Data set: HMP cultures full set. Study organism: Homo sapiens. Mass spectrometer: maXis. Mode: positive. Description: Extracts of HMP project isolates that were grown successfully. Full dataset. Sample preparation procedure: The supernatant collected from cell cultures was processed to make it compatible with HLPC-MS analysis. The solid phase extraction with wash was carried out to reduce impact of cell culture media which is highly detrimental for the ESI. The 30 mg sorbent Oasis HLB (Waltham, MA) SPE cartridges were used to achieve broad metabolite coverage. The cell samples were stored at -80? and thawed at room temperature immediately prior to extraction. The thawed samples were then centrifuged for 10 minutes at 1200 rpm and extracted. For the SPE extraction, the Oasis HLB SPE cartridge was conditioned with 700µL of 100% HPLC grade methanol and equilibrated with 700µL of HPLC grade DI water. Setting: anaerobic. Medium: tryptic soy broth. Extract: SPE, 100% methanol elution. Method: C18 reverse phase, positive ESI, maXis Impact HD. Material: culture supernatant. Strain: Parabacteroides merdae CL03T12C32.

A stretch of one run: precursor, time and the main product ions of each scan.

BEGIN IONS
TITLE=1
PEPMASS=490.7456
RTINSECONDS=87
84.081 3
110.071 8
116.070 14
120.081 3
129.103 9
229.154 4
244.130 7
245.130 7
341.183 5
360.688 100
361.189 37
361.691 8
488.249 3
END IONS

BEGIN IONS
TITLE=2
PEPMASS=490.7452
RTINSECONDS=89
110.072 9
116.071 12
120.082 3
129.103 10
217.134 3
244.129 6
245.130 4
341.183 4
360.688 100
361.189 41
361.688 6
488.253 4
END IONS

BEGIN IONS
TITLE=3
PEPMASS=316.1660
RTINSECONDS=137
86.096 6
104.053 18
112.087 10
140.080 3
141.103 4
157.109 4
183.124 14
183.150 5
188.095 22
195.076 4
200.151 17
202.093 6
213.088 10
227.115 6
229.155 39
230.158 4
255.109 7
272.136 100
273.139 11
292.162 4
END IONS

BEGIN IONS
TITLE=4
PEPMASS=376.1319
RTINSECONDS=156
86.076 4
120.051 33
217.081 18
229.099 100
230.103 9
245.070 17
376.131 30
END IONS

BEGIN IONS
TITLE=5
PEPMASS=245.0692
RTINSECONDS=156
98.036 7
99.041 2
103.028 2
120.051 59
121.053 3
126.047 2
153.028 3
154.037 36
155.040 2
172.071 6
197.078 2
217.081 8
245.069 100
END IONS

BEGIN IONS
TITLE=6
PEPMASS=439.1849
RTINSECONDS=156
86.076 43
98.036 5
110.044 6
116.043 32
120.052 3
126.024 3
127.056 5
155.044 7
183.105 49
184.108 5
185.120 8
209.079 4
211.093 100
212.098 10
213.107 16
215.085 5
229.100 52
296.160 5
324.150 42
325.152 7
326.129 55
327.134 7
439.185 76
END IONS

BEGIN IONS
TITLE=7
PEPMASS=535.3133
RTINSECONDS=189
86.095 3
116.070 5
152.108 5
180.102 44
181.102 7
182.117 16
194.119 17
195.123 5
196.078 4
196.173 9
215.135 7
237.198 25
244.129 3
265.191 35
266.195 8
293.188 100
294.188 24
321.181 34
322.189 5
418.234 10
533.295 4
535.315 14
END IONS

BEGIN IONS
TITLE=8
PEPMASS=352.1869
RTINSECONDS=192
86.095 9
117.079 6
120.086 9
121.989 6
124.075 9
125.077 7
126.053 9
138.055 20
149.059 5
151.006 6
161.105 7
165.139 6
167.117 6
179.059 7
179.120 34
180.119 7
194.090 5
194.118 100
195.123 6
207.122 5
228.110 9
235.109 65
236.080 6
236.106 5
268.041 5
273.126 6
279.206 14
283.158 6
304.149 8
307.203 21
311.254 6
315.128 6
332.853 6
334.214 6
350.163 8
352.185 47
END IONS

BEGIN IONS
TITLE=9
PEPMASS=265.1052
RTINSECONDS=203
99.080 7
109.053 7
120.083 5
121.086 3
122.078 6
127.044 4
130.084 6
132.098 3
135.003 6
145.065 4
153.054 5
159.078 3
164.107 5
165.057 3
166.022 8
166.085 4
173.026 10
177.007 3
177.110 4
180.979 4
192.177 5
193.052 4
193.081 7
194.123 6
207.077 5
208.120 4
210.112 15
213.087 4
222.079 7
238.068 5
239.072 6
240.209 5
265.108 100
END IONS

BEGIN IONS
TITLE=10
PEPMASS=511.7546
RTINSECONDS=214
95.085 8
121.104 12
124.992 10
135.114 10
139.007 11
143.001 21
160.021 9
161.012 10
163.151 11
186.012 11
201.009 14
203.023 9
218.197 7
219.011 9
245.120 10
261.036 17
279.031 11
280.066 13
289.076 11
324.155 9
335.035 17
347.073 9
379.250 9
427.717 15
463.289 23
467.804 7
476.229 11
481.082 16
491.243 37
491.744 63
500.246 100
500.744 86
501.242 24
501.742 10
502.244 9
511.750 20
END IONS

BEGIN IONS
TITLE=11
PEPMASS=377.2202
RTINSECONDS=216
85.065 5
97.076 4
110.071 8
120.071 5
122.100 7
138.085 4
143.022 3
143.117 3
146.084 4
165.055 4
166.092 4
167.093 3
169.098 5
171.109 4
184.139 3
185.037 4
185.072 4
185.134 4
195.111 3
206.153 3
219.025 3
226.155 4
237.085 7
244.101 4
244.132 4
247.964 4
251.109 3
287.137 5
291.133 3
307.177 5
313.103 10
324.181 4
331.014 5
351.217 4
375.204 6
377.224 100
END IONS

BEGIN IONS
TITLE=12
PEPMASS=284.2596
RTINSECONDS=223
77.020 82
84.085 85
95.085 67
109.098 100
124.996 100
127.019 73
148.083 48
155.945 94
172.959 64
207.208 82
209.154 76
210.229 61
214.961 48
238.930 45
239.270 100
254.245 67
255.252 58
257.181 52
266.249 61
267.246 36
268.292 73
272.077 82
282.139 67
END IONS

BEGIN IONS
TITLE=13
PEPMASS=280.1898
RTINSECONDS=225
85.067 8
98.060 10
117.069 10
120.080 8
139.087 9
139.998 12
166.095 12
179.083 8
181.121 9
197.086 9
201.047 5
205.105 10
209.033 10
265.180 8
275.005 8
280.192 100
END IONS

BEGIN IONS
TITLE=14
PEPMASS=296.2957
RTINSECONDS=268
81.074 5
83.087 7
84.961 4
86.061 4
86.099 8
95.086 6
140.987 5
186.827 5
211.029 5
218.933 5
222.963 4
237.231 7
243.865 6
244.960 4
258.174 7
262.995 5
277.009 4
277.216 5
279.237 4
291.016 4
291.079 3
293.088 8
296.296 100
END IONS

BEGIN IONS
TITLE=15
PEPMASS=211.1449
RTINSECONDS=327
84.962 6
86.096 32
98.060 25
127.046 9
138.126 6
140.141 5
149.938 5
154.080 7
155.120 5
155.158 9
156.078 5
183.159 5
187.109 4
211.146 100
END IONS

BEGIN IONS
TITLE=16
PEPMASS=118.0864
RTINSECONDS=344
94.943 12
118.084 100
END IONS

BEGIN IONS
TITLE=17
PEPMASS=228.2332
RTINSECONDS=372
74.936 8
84.041 9
86.095 15
105.032 7
136.008 6
145.959 5
148.089 6
153.124 6
154.167 13
181.096 18
182.153 6
186.087 8
186.982 7
189.995 3
199.178 10
206.989 9
222.151 8
228.235 100
END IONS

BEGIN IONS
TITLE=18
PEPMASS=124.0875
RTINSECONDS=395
84.957 12
94.029 5
116.964 7
124.089 100
END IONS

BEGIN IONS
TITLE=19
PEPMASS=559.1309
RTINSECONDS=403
122.098 8
126.056 9
157.913 8
197.005 6
216.972 8
217.131 7
219.076 4
223.066 6
225.032 6
225.046 9
227.031 7
227.047 7
230.020 5
259.977 6
268.120 3
269.039 5
281.301 5
295.049 9
299.061 5
301.220 7
339.942 6
357.055 5
358.064 6
371.090 13
373.105 5
389.076 8
400.202 3
413.220 7
453.088 4
462.166 6
466.068 5
496.014 11
501.266 4
505.317 6
517.200 11
559.130 100
END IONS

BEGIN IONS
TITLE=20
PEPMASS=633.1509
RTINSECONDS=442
75.045 2
112.073 2
149.072 2
208.919 2
209.029 2
211.017 2
220.019 2
223.066 2
224.068 2
225.068 2
227.041 6
227.080 3
228.019 3
243.839 3
268.004 2
281.051 3
282.056 5
288.883 2
297.091 3
299.059 4
299.091 3
301.065 2
307.041 3
312.127 2
357.071 2
358.073 6
372.099 4
373.105 3
425.218 2
431.090 2
432.064 2
524.684 2
569.977 2
573.810 2
631.428 3
633.152 100
END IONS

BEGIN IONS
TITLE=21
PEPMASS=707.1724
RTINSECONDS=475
108.016 2
123.063 3
184.872 2
191.190 2
191.903 2
206.880 2
219.103 2
226.042 3
228.038 3
229.000 2
251.125 2
268.009 2
281.045 2
298.999 2
299.067 5
300.066 2
341.025 2
343.015 3
355.081 3
356.075 5
357.063 4
359.026 3
362.024 3
365.021 3
372.102 3
373.109 11
378.272 2
383.754 3
433.095 3
446.115 2
447.091 3
447.166 2
448.123 3
563.501 10
564.503 6
707.168 100
END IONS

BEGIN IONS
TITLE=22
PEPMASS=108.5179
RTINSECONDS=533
87.006 100
END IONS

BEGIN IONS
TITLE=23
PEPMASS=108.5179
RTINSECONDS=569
93.958 100
108.518 83
END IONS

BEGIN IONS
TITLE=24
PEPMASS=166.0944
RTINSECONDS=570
83.059 20
93.039 30
106.062 19
107.045 16
107.060 17
108.074 21
120.085 63
121.063 32
121.081 17
122.094 18
123.064 26
123.091 45
124.086 100
125.063 21
125.083 79
131.050 27
138.102 20
148.093 41
149.051 19
149.077 30
150.055 24
163.089 22
END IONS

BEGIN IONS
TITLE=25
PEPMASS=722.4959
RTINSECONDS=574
91.055 4
175.014 3
185.080 4
251.048 12
295.129 4
308.117 4
327.083 11
363.165 4
383.145 19
414.953 3
439.153 4
439.206 27
439.853 3
440.210 12
441.223 13
495.267 36
496.269 5
497.265 7
551.328 21
552.323 6
607.402 16
608.388 12
662.424 4
663.452 71
664.459 27
664.529 3
665.474 5
685.439 100
686.442 59
686.650 4
703.438 4
719.502 3
719.546 3
END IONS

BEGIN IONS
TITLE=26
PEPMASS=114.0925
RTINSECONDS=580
90.002 16
99.006 18
101.002 11
114.091 100
END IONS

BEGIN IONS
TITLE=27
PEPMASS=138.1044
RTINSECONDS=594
96.053 5
96.085 6
97.064 11
108.079 9
120.080 8
122.093 11
138.102 100
END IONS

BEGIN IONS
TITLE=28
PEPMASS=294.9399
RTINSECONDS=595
83.087 9
90.977 100
105.072 12
107.968 19
109.103 8
115.967 8
120.063 5
120.082 14
154.148 9
158.964 50
161.104 9
165.093 10
165.119 13
167.188 5
182.109 12
184.879 10
185.059 14
188.145 11
194.196 13
195.099 6
207.101 10
211.147 13
222.117 8
234.100 10
235.125 8
235.169 10
236.199 14
249.112 7
252.151 12
293.135 5
293.177 26
293.210 7
END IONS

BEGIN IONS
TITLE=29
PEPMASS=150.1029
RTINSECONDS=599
80.949 11
83.060 5
92.043 8
94.065 8
105.042 7
107.066 8
108.061 7
108.905 5
109.075 19
110.085 6
111.090 7
123.090 10
124.087 6
128.965 5
133.079 13
134.058 9
135.104 5
150.101 100
END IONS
